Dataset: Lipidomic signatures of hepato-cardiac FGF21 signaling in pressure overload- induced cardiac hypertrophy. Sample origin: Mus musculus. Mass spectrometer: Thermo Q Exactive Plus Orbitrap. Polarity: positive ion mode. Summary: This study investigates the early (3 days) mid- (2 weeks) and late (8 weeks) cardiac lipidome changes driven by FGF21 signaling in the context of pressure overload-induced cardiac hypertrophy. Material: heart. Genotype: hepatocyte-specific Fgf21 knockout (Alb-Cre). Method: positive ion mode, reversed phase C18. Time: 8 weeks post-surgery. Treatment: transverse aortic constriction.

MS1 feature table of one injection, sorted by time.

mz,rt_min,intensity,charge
236.1949,4.43,4.0e5,-
236.1867,4.46,7.4e5,-
283.2016,4.46,5.0e5,-
152.1265,4.46,4.3e5,-
186.1279,4.46,4.0e5,-
157.0973,4.46,3.9e5,-
186.1683,4.46,3.9e5,-
243.1857,4.49,4.7e5,-
304.2019,4.52,4.1e5,-
319.2493,4.58,4.5e5,-
193.0974,4.58,4.0e5,-
162.1126,4.61,5.7e5,-
284.1969,4.61,4.0e5,-
245.1761,4.61,4.0e5,-
230.1864,4.64,4.9e5,-
283.2380,4.64,4.5e5,-
293.2447,4.64,4.4e5,-
308.1969,4.64,4.2e5,-
280.2382,4.64,3.7e5,-
163.0868,4.71,4.4e5,-
705.5200,4.71,3.6e5,-
170.1371,4.74,4.9e5,-
826.5370,4.77,1.1e6,1
218.1542,4.77,5.1e5,-
293.1859,4.77,5.0e5,-
265.2101,4.77,4.9e5,-
236.2121,4.77,4.3e5,-
864.5913,4.80,1.0e6,-
272.1757,4.80,4.1e5,-
170.1289,4.80,3.9e5,-
189.1025,4.80,3.8e5,-
279.1815,4.83,4.3e5,-
193.1612,4.83,4.0e5,-
880.6217,4.83,3.9e5,-
888.6238,4.99,7.2e5,-
304.2019,5.02,4.7e5,-
162.1028,5.06,4.1e5,-
233.1287,5.09,4.7e5,-
331.2492,5.09,4.2e5,-
702.6235,5.09,4.2e5,-
